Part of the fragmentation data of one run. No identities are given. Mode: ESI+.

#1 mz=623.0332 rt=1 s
289.944 5
331.954 6
351.961 8
393.973 13
413.979 8
415.976 12
455.988 11
457.985 5
475.995 15
477.991 32
540.006 80
541.006 9
558.015 26
559.020 3
623.032 100

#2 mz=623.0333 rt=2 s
289.942 5
309.956 4
331.957 8
351.959 6
393.971 15
413.977 10
415.973 11
455.989 15
457.986 6
475.993 16
477.992 31
478.989 5
540.007 85
541.006 8
558.018 29
623.032 100

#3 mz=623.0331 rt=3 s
289.945 3
331.956 6
351.962 4
353.954 3
393.972 13
413.979 7
415.974 9
455.990 11
457.981 4
475.994 14
477.991 24
540.007 74
541.008 6
558.016 22
623.032 100

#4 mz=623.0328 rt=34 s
125.994 5
269.940 4
289.946 5
331.954 9
351.963 4
353.956 4
391.974 4
393.973 19
413.976 10
415.975 12
455.986 11
457.984 4
475.995 18
477.992 28
540.006 74
541.012 10
558.018 28
623.032 100

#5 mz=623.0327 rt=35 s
289.943 6
331.956 8
351.959 4
353.959 4
393.971 11
413.977 12
415.975 9
455.988 13
475.993 14
477.992 32
540.008 79
541.008 9
558.018 23
559.017 4
623.032 100

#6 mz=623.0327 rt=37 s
269.937 4
289.944 4
331.955 7
352.947 3
393.972 16
413.981 10
415.976 11
455.988 14
457.985 6
475.996 17
477.989 32
540.007 75
541.012 11
558.018 25
623.032 100

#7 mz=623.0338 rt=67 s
331.956 10
351.964 5
353.960 4
393.971 16
413.978 10
415.973 7
416.960 3
455.990 12
457.986 5
475.993 16
477.992 28
540.007 75
541.009 13
558.017 22
559.014 4
623.032 100

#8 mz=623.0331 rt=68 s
125.993 4
287.947 5
289.948 5
331.955 10
351.962 10
393.973 21
413.978 13
415.973 21
455.988 24
457.991 7
475.996 22
477.991 32
540.007 98
541.011 13
558.019 27
623.031 100

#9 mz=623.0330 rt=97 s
331.956 8
351.956 5
393.970 15
413.978 9
415.973 10
455.988 14
457.984 3
475.994 18
477.991 24
478.996 4
540.008 75
541.004 6
558.017 17
559.012 4
623.030 100

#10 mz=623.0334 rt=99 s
289.946 4
291.940 3
331.956 7
351.962 4
393.971 14
413.977 7
415.972 11
416.959 4
455.992 14
475.995 15
477.990 29
478.983 4
540.008 82
541.006 12
558.016 32
559.021 4
623.032 100

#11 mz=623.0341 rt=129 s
329.965 4
331.956 7
351.962 5
393.974 14
395.971 4
413.978 8
415.972 10
455.988 14
457.982 4
475.993 16
477.989 27
540.008 84
541.010 9
558.018 25
623.031 100

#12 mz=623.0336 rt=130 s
125.992 4
289.944 4
331.953 4
351.963 6
373.972 4
393.973 12
413.980 7
415.974 11
455.989 18
457.984 5
475.995 14
477.989 32
478.996 4
540.006 79
541.009 10
558.021 27
623.030 100

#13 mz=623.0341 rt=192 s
331.952 7
351.960 6
393.967 14
413.978 8
415.974 9
455.990 17
475.993 18
477.989 27
540.005 76
541.010 14
558.017 22
559.016 4
623.032 100

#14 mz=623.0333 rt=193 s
289.945 4
331.957 7
351.962 5
353.960 5
393.972 13
413.979 9
415.970 10
455.985 12
457.982 4
475.994 16
477.991 28
540.006 83
541.010 4
558.018 25
623.031 100

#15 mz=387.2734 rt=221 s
178.123 21
205.133 100
205.173 4
206.135 15
235.868 5
243.030 5
258.888 4
294.897 5
326.202 5

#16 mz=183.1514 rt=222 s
72.082 100
73.085 7
84.963 12
97.968 5
122.951 8
140.960 13
150.956 7
158.972 6

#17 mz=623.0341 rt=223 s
289.944 4
331.952 6
333.949 5
351.960 6
353.953 4
393.973 15
413.978 11
415.975 14
455.988 14
457.981 6
475.996 19
477.990 27
478.986 5
540.006 88
541.010 10
558.018 26
623.032 100

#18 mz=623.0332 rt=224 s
125.992 4
269.939 4
331.956 8
351.961 8
353.957 4
393.972 13
395.967 4
413.979 11
415.974 14
455.990 15
457.981 5
475.993 18
477.989 31
540.007 78
541.010 7
558.018 27
559.024 5
623.033 100

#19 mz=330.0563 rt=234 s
92.051 25
108.047 45
127.053 22
140.016 18
156.012 33
156.077 55
157.079 14
170.052 11
177.053 14
194.021 12
212.035 20
247.120 13
288.047 12
311.083 100
312.089 15
330.054 11

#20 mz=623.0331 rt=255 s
331.959 4
351.958 4
353.959 5
393.972 11
413.980 10
415.976 11
455.989 11
457.987 6
475.995 19
477.988 26
478.991 6
540.006 78
541.012 10
558.018 26
559.016 4
623.033 100

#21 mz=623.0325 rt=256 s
269.939 4
289.942 4
331.958 6
351.961 8
353.955 4
393.973 16
413.978 10
415.974 9
416.956 4
455.986 12
457.987 4
475.994 14
477.991 26
540.007 76
541.008 10
558.018 24
559.024 4
623.032 100

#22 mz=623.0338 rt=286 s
289.946 7
331.956 6
351.962 4
393.973 7
413.975 9
415.978 8
455.990 9
475.995 13
477.991 33
478.980 4
540.006 80
541.006 9
558.018 23
623.031 100

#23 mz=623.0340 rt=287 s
269.938 5
289.943 6
331.956 11
351.959 4
393.973 13
413.978 10
415.971 9
455.991 17
457.983 4
475.995 20
477.991 33
540.006 85
541.011 12
558.016 27
559.018 4
623.032 100

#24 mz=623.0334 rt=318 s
125.994 4
331.954 6
351.962 5
393.972 15
413.979 7
415.976 5
455.988 12
457.988 4
475.994 14
477.988 31
478.990 4
540.007 76
541.011 11
558.017 26
623.032 100

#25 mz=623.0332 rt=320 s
269.936 4
331.957 7
351.960 8
393.973 16
413.978 8
415.975 9
455.987 11
457.980 6
475.994 16
477.991 33
540.007 75
541.012 7
558.016 29
559.021 4
623.032 100

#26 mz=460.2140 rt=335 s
398.240 6
399.241 5
414.207 100
415.210 24
432.218 80
433.221 27
434.224 4

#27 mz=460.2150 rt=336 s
398.240 14
414.209 77
415.209 21
416.208 9
432.217 100
433.222 18

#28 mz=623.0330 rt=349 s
269.941 4
289.946 5
331.957 8
351.963 7
353.957 6
393.973 21
413.980 14
415.976 8
416.957 4
437.189 4
455.988 17
475.996 21
477.991 39
540.006 94
541.011 15
558.017 26
559.019 4
623.031 100

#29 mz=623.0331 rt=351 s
331.957 6
351.960 5
353.952 4
393.972 14
413.980 11
415.974 8
455.990 12
457.984 6
475.993 13
477.991 29
540.007 83
541.009 8
558.015 24
623.031 100

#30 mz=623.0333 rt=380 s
290.931 4
291.937 3
331.955 7
373.964 4
393.970 15
413.977 10
415.977 11
455.988 14
457.987 5
475.996 14
477.990 27
479.001 3
540.006 81
541.008 12
558.016 26
623.031 100

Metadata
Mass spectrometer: maXis
Sample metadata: run type: blank
Data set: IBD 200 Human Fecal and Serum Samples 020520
